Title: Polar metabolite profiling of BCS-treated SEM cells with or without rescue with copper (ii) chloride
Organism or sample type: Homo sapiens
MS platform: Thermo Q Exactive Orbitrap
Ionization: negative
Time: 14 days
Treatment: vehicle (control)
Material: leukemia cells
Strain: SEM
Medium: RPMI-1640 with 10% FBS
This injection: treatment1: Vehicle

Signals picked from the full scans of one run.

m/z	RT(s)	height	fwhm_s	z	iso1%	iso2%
316.981	686	9.8e4	32	-	-	-
275.088	687	9.5e4	9	-	-	-
319.012	688	1.1e5	9	-	-	-
335.007	689	7.8e5	11	1	9	-
222.972	689	2.1e5	14	-	-	-
157.051	689	1.4e5	138	-	-	-
201.004	691	1.3e6	15	1	8	-
300.950	691	5.5e5	14	1	11	7
87.045	691	5.4e5	483	-	-	-
72.993	691	3.1e5	11	-	-	-
365.017	691	2.4e5	9	1	14	-
277.001	691	2.3e5	6	-	-	-
334.010	691	2.1e5	9	-	-	-
184.986	691	1.8e5	18	-	-	-
378.927	691	1.4e5	12	-	-	-
299.954	691	1.4e5	14	-	-	-
140.981	691	1.4e5	11	-	-	-
337.022	691	1.2e5	14	-	-	-
245.994	691	1.0e5	6	-	-	-
307.011	691	9.4e4	9	-	-	-
303.084	692	1.2e6	11	1	16	-
285.073	692	4.8e5	8	1	11	-
246.990	692	3.7e5	8	-	-	-
291.036	692	1.0e6	14	1	11	19
173.009	692	4.2e5	27	-	-	-
178.983	692	3.7e5	17	-	-	-
201.041	692	2.4e5	21	-	-	-
402.011	692	2.1e5	14	-	-	-
139.040	692	1.7e5	17	-	-	-
396.970	692	1.2e5	8	-	-	-
116.983	692	9.6e4	32	-	-	-
111.045	694	1.0e5	30	-	-	-
211.025	695	1.0e5	30	-	-	-
335.043	697	8.2e5	16	1	11	-
458.903	697	5.7e5	17	1	16	57
343.031	697	3.0e5	9	1	12	-
335.062	697	2.7e5	35	-	-	-
303.036	697	2.5e5	15	1	14	-
334.047	697	2.4e5	12	-	-	-
183.030	697	2.0e5	17	-	-	-
438.014	697	1.5e5	19	-	-	-
359.062	697	1.3e5	35	-	-	-
265.056	697	1.2e5	11	-	-	-
235.046	697	1.0e5	26	-	-	-
163.074	697	1.0e5	17	-	-	-
331.067	697	1.0e5	26	-	-	-
311.041	697	9.9e4	35	-	-	-
258.921	698	2.1e5	26	-	-	-
168.981	698	1.7e5	11	-	-	-
172.958	700	8.3e5	14	-	-	-
154.015	700	1.5e5	12	-	-	-
276.932	700	1.1e5	12	-	-	-
88.988	701	1.8e6	5	-	-	-
279.036	701	1.0e6	11	1	8	-
305.052	701	7.8e5	13	1	12	-
221.009	701	4.0e5	9	-	-	-
317.052	701	2.6e5	15	1	14	-
177.019	701	2.4e5	12	-	-	-
405.068	701	1.2e5	19	-	-	-
232.925	701	1.1e5	11	-	-	-
187.025	701	9.7e4	36	-	-	-
143.035	701	9.5e4	38	-	-	-
313.004	703	4.7e5	8	1	8	-
403.052	703	1.8e5	15	-	-	-
219.015	703	4.2e5	12	-	-	-
205.035	703	1.8e5	11	-	-	-
312.008	703	1.3e5	12	-	-	-
231.015	703	1.1e5	13	-	-	-
340.931	703	1.1e5	6	-	-	-
369.047	703	9.8e4	15	-	-	-
390.982	704	2.6e5	8	1	14	-
262.953	704	1.8e5	6	-	-	-
142.999	704	1.2e5	26	-	-	-
477.068	704	1.1e5	13	-	-	-
209.030	706	9.9e5	21	-	-	-
158.010	706	4.7e5	11	-	-	-
252.982	706	2.5e5	16	-	-	-
267.036	706	2.1e5	18	-	-	-
447.079	706	1.8e5	16	1	21	-
360.971	706	1.2e5	11	-	-	-
114.020	706	9.8e4	26	-	-	-
247.007	706	9.4e4	8	-	-	-
282.994	707	2.5e5	29	-	-	-
122.033	708	1.2e5	59	-	-	-
166.044	708	1.1e5	62	-	-	-
307.011	709	3.0e5	10	-	-	-
744.087	709	2.9e5	12	1	33	-
192.962	709	2.7e5	15	-	-	-
88.965	709	2.7e5	8	-	-	-
221.939	709	2.6e5	11	-	-	-
371.539	709	2.0e5	11	-	-	-
186.965	709	1.9e5	14	-	-	-
212.969	709	1.9e5	15	-	-	-
203.020	709	1.8e5	21	-	-	-
396.970	709	1.4e5	17	-	-	-
197.958	709	1.3e5	18	-	-	-
212.977	709	1.1e5	15	-	-	-
272.936	709	9.4e4	15	-	-	-
322.950	710	1.2e5	11	-	-	-
148.955	711	1.8e6	12	-	-	-
209.976	711	1.4e6	15	-	-	-
290.947	711	1.2e6	12	1	10	10
289.949	711	7.8e5	16	-	-	-
132.995	711	7.4e5	12	-	-	-
128.968	711	5.2e5	12	-	-	-
376.895	711	3.5e5	8	1	14	10
138.988	711	2.9e5	15	-	-	-
617.956	711	2.7e5	14	1	31	27
200.953	711	2.6e5	11	-	-	-
305.063	711	2.4e5	12	-	-	-
300.913	711	2.3e5	8	-	-	-
418.903	711	2.2e5	12	1	14	-
300.076	711	1.8e5	13	-	-	-
314.946	711	1.7e5	17	-	-	-
131.999	711	1.6e5	12	-	-	-
203.983	711	1.4e5	11	-	-	-
114.984	711	1.3e5	12	-	-	-
349.903	711	1.2e5	14	-	-	-
233.011	711	1.1e5	9	-	-	-
321.901	711	1.1e5	9	-	-	-
149.954	711	1.0e5	11	-	-	-
312.930	711	1.0e5	14	1	12	-
424.907	711	9.4e4	11	-	-	-
299.917	712	3.5e5	8	-	-	-
263.022	712	2.7e5	11	-	-	-
282.957	712	2.1e5	8	-	-	-
226.932	712	1.8e5	8	-	-	-
200.965	712	1.6e6	17	1	5	-
110.970	712	8.2e5	17	-	-	-
204.980	712	6.5e5	9	-	-	-
312.943	712	4.7e5	14	1	17	-
306.926	712	3.8e5	11	-	-	-
88.966	712	3.5e5	5	-	-	-
88.985	712	3.3e5	8	-	-	-
402.926	712	3.0e5	12	1	17	12
89.011	712	2.7e5	6	-	-	-
144.946	712	2.4e5	15	-	-	-
308.073	712	2.2e5	11	2	28	-
216.939	712	1.4e5	14	-	-	-
120.977	712	9.6e4	14	-	-	-
130.966	712	9.5e4	6	-	-	-
324.898	713	1.0e5	9	-	-	-
617.155	714	1.0e6	11	1	21	11
88.985	714	4.8e5	9	-	-	-
211.972	714	3.4e5	12	-	-	-
202.942	714	3.0e5	17	-	-	-
88.992	714	1.7e5	12	-	-	-
222.943	714	1.3e5	9	-	-	-
277.001	714	9.7e4	6	-	-	-
287.953	715	1.7e6	17	-	-	-
269.943	715	3.3e5	18	-	-	-
611.148	715	3.2e5	11	1	19	13
270.939	715	1.3e6	17	-	-	-
198.954	715	3.9e5	26	-	-	-
588.076	715	2.9e5	11	1	22	-
424.920	715	1.9e5	14	-	-	-
166.975	715	1.9e5	14	-	-	-
271.938	715	1.8e5	18	-	-	-
185.009	715	1.1e5	20	-	-	-
347.920	715	9.9e4	19	-	-	-
128.980	715	9.7e4	15	-	-	-
366.927	716	1.1e6	18	1	17	9
365.931	716	2.5e5	17	-	-	-
639.137	716	1.4e5	11	1	20	10
673.077	716	9.5e4	12	1	30	-
348.917	717	3.4e5	18	1	15	-
392.924	717	1.1e5	18	-	-	-
239.020	718	2.9e5	13	-	-	-
233.030	718	6.2e5	18	1	11	-
115.004	718	2.7e5	24	-	-	-
444.905	718	2.0e5	11	1	23	25
237.004	718	1.9e5	15	-	-	-
409.976	720	2.8e5	15	1	16	-
452.083	720	1.5e5	9	-	-	-
218.994	720	1.2e5	11	-	-	-
150.963	720	1.1e5	9	-	-	-
139.004	720	1.0e5	20	-	-	-
231.015	721	3.4e5	9	-	-	-
208.938	721	2.4e5	9	-	-	-
205.035	723	3.4e5	11	-	-	-
261.073	723	2.6e5	10	1	5	-
387.057	723	2.2e5	17	1	18	-
390.982	724	2.2e5	15	1	15	-
138.971	724	6.8e5	9	-	-	-
216.910	724	5.4e5	9	-	-	-
140.983	724	4.3e5	20	-	-	-
170.994	724	2.6e5	12	-	-	-
377.073	724	2.3e5	14	-	-	-
99.009	724	2.2e5	14	-	-	-
360.971	724	1.4e5	12	-	-	-
247.057	724	1.4e5	9	-	-	-
158.935	724	1.1e5	11	-	-	-
492.932	725	2.2e5	8	-	-	-
118.942	726	5.4e5	12	-	-	-
194.928	726	5.1e5	9	-	-	-
261.025	726	4.5e5	12	-	-	-
217.036	726	2.4e5	17	-	-	-
174.938	726	1.2e5	11	-	-	-
98.956	726	1.2e5	11	-	-	-
218.944	726	1.2e5	9	-	-	-
353.073	727	2.5e5	12	-	-	-
373.042	727	1.4e5	15	-	-	-
182.994	727	1.0e5	11	-	-	-
624.891	729	9.8e4	12	1	23	-
351.038	729	3.0e5	8	1	13	-
191.010	729	1.8e5	8	-	-	-
373.972	729	1.3e5	12	-	-	-
190.949	729	1.1e5	14	-	-	-
251.962	730	7.7e5	15	-	-	-
402.995	730	4.4e5	15	-	-	-
602.909	730	1.9e5	9	1	21	20
294.994	730	1.3e6	11	1	6	-
293.997	730	3.1e5	12	-	-	-
219.015	730	2.7e5	11	-	-	-
371.975	730	2.4e5	12	-	-	-
267.015	730	2.1e5	11	-	-	-
526.912	730	1.8e5	15	1	36	26
252.960	730	1.4e5	11	-	-	-
493.946	730	1.4e5	9	2	31	-
562.985	730	1.2e5	14	1	32	-
392.904	730	9.4e4	21	1	15	-
504.930	732	1.4e6	14	1	26	16
372.971	732	8.2e5	16	-	-	-
442.017	732	4.0e5	12	1	11	-
87.009	732	4.1e5	123	-	-	-
177.004	732	3.0e5	23	-	-	-
197.009	732	1.7e5	21	-	-	-
244.046	733	2.0e5	12	-	-	-
520.908	733	1.7e5	12	1	11	-
535.883	733	1.4e5	16	1	22	-
212.989	733	1.4e5	17	-	-	-
450.948	733	1.3e5	12	-	-	-
173.009	735	1.3e6	14	1	7	-
252.463	735	1.6e5	17	-	-	-
223.025	735	1.0e5	9	-	-	-
123.999	736	1.1e6	8	-	-	-
189.041	736	1.7e5	12	-	-	-
153.019	736	1.2e5	36	-	-	-
198.060	736	1.0e5	8	-	-	-
290.968	738	2.7e5	13	-	-	-
91.022	738	1.7e6	33	-	-	-
207.015	738	1.6e6	15	1	8	-
163.025	738	1.2e6	14	1	6	-
85.029	738	3.1e5	21	-	-	-
388.966	739	2.6e5	12	-	-	-
310.989	739	4.6e5	11	1	8	-
231.000	739	1.4e5	15	-	-	-
309.992	739	1.3e5	12	-	-	-
106.996	741	1.5e6	6	-	-	-
221.030	741	1.4e5	10	-	-	-
360.971	741	1.2e5	14	-	-	-
187.025	741	1.1e5	14	-	-	-
321.047	743	9.0e5	11	1	11	-
151.994	743	5.1e5	8	-	-	-
259.046	743	2.7e5	14	-	-	-
277.057	743	2.4e5	10	1	14	-
197.970	743	2.2e5	6	-	-	-
235.943	743	1.5e5	17	-	-	-
187.061	743	1.1e5	11	-	-	-
155.993	744	1.6e6	8	-	-	-
338.989	744	5.6e5	18	1	10	2
604.071	744	3.0e5	11	1	21	-
205.035	744	2.5e5	14	-	-	-
154.994	744	1.5e5	14	-	-	-
284.268	744	1.4e5	103	-	-	-
275.935	744	1.2e5	6	-	-	-
377.036	744	1.2e5	24	1	32	-
183.030	744	9.6e4	14	-	-	-
297.025	744	9.4e4	19	-	-	-
175.025	746	8.1e5	12	-	-	-
198.061	746	6.6e5	17	-	-	-
168.984	746	3.0e5	15	-	-	-
365.036	746	2.5e5	11	1	29	-
197.959	746	2.1e5	9	-	-	-
167.989	746	1.9e5	15	-	-	-
504.945	746	1.7e5	14	-	-	-
154.048	746	1.6e5	17	-	-	-
133.087	746	1.4e5	385	-	-	-
253.944	746	1.3e5	8	-	-	-
200.994	746	1.2e5	14	-	-	-
325.933	746	1.1e5	16	-	-	-
197.002	746	9.9e4	6	-	-	-
201.986	746	9.7e4	8	-	-	-
197.996	747	1.5e6	15	-	-	-
197.977	747	1.4e6	11	-	-	-
197.994	747	1.2e6	14	-	-	-
110.991	747	1.1e6	15	-	-	-
122.991	747	9.1e5	14	1	10	24
219.969	747	8.9e5	17	-	-	-
197.910	747	5.4e5	5	-	-	-
418.963	747	4.4e5	9	1	21	16
135.986	747	3.0e5	14	-	-	-
212.002	747	2.5e5	32	-	-	-
107.999	747	2.5e5	14	-	-	-
196.640	747	2.0e5	11	-	-	-
199.347	747	1.9e5	12	-	-	-
349.041	747	1.5e5	26	-	-	-
123.009	747	1.5e5	195	-	-	-
135.045	747	1.2e5	35	-	-	-
99.045	747	1.2e5	79	-	-	-
322.980	747	1.1e5	6	-	-	-
481.977	748	1.8e6	14	1	14	-
458.902	749	1.2e6	24	1	16	-
198.986	749	1.0e6	14	-	-	-
213.982	749	9.9e5	17	-	-	-
251.470	749	6.2e5	12	2	16	-
108.004	749	5.9e5	17	-	-	-
136.994	749	4.5e5	17	-	-	-
154.996	749	4.1e5	14	-	-	-
503.946	749	3.9e5	15	-	-	-
138.986	749	3.7e5	14	-	-	-
227.020	749	3.5e5	15	1	16	-
259.961	749	3.4e5	14	-	-	-
239.020	749	2.6e5	10	-	-	-
139.994	749	2.6e5	15	-	-	-
157.014	749	2.5e5	12	-	-	-
108.992	749	1.8e5	12	-	-	-
98.490	749	1.8e5	15	-	-	-
230.986	749	1.6e5	5	-	-	-
440.945	749	1.6e5	6	-	-	-
253.035	749	1.6e5	10	-	-	-
107.991	749	1.4e5	14	-	-	-
154.985	749	1.3e5	9	-	-	-
402.011	749	1.3e5	14	-	-	-
461.904	749	1.1e5	23	-	-	-
126.986	749	1.0e5	11	-	-	-
159.103	749	9.7e4	373	-	-	-
153.990	750	3.2e5	8	-	-	-
226.018	750	2.4e5	18	-	-	-
158.127	750	1.7e5	355	-	-	-
260.475	750	1.5e5	8	-	-	-
150.002	750	1.0e5	416	-	-	-
241.035	750	9.5e4	6	-	-	-
525.929	750	9.4e4	17	-	-	-
91.022	752	1.5e6	6	-	-	-
197.978	752	1.1e6	17	-	-	-
92.022	752	1.3e5	478	-	-	-
319.031	752	1.2e5	14	-	-	-
179.056	752	1.2e5	81	-	-	-
103.040	752	1.1e5	217	-	-	-
93.019	752	1.1e5	9	-	-	-
220.972	752	1.0e5	5	-	-	-
124.023	752	9.6e4	32	-	-	-
460.900	753	6.8e5	22	-	-	-
286.919	753	2.2e5	26	-	-	-
363.038	753	1.7e5	12	1	8	-
185.003	753	1.3e5	17	-	-	-
380.052	753	1.2e5	13	-	-	-
137.036	753	1.0e5	356	-	-	-
154.015	753	9.7e4	66	-	-	-
381.048	754	4.5e5	10	-	-	-
215.020	755	2.3e5	12	-	-	-
249.150	755	1.8e5	212	-	-	-
337.041	755	1.2e5	15	-	-	-
154.966	756	9.8e4	12	-	-	-
382.052	756	9.4e4	11	-	-	-
245.030	758	5.5e5	11	1	14	-
304.079	758	3.1e5	9	1	11	-
385.042	758	1.3e5	29	-	-	-
91.022	759	1.7e6	79	-	-	-
408.981	759	1.1e5	19	-	-	-
343.031	761	1.7e5	17	1	15	-
201.004	762	2.4e5	11	-	-	-
289.020	764	2.7e5	14	-	-	-
275.041	764	2.7e5	13	1	14	-
295.885	764	1.5e5	20	-	-	-
283.046	764	1.4e5	11	-	-	-
317.052	764	1.1e5	29	-	-	-
307.031	765	1.1e5	35	-	-	-
327.036	765	1.9e5	17	1	16	-
305.052	765	1.7e5	20	1	7	-
297.883	765	1.1e5	26	-	-	-
167.005	765	9.4e4	76	-	-	-
117.019	767	6.0e5	17	-	-	-
209.009	767	2.3e5	15	-	-	-
161.009	767	1.9e5	20	-	-	-
422.088	768	1.1e5	9	-	-	-
255.015	768	1.6e5	10	-	-	-
201.041	768	1.1e5	17	-	-	-
445.063	768	9.4e4	46	-	-	-
357.047	770	7.1e5	21	1	13	-
313.057	770	2.8e5	23	1	17	3
219.015	770	2.0e5	12	-	-	-
545.065	770	1.6e5	14	1	27	-
169.014	770	1.2e5	29	-	-	-
251.974	773	1.6e5	18	-	-	-
116.983	776	1.5e6	21	-	-	-
198.004	776	1.3e5	85	-	-	-
236.020	778	1.1e5	12	1	26	-
189.004	782	7.2e5	12	1	9	-
233.030	782	3.8e5	14	-	-	-
197.009	782	3.0e5	15	-	-	-
353.036	782	3.0e5	12	1	12	16
145.014	782	1.9e5	20	-	-	-
250.966	782	1.7e5	10	-	-	-
381.031	783	7.0e5	11	1	14	-
375.057	783	3.1e5	24	1	16	-
345.047	784	1.6e5	19	-	-	-
565.937	785	1.3e5	16	-	-	-
108.996	785	9.6e4	259	-	-	-
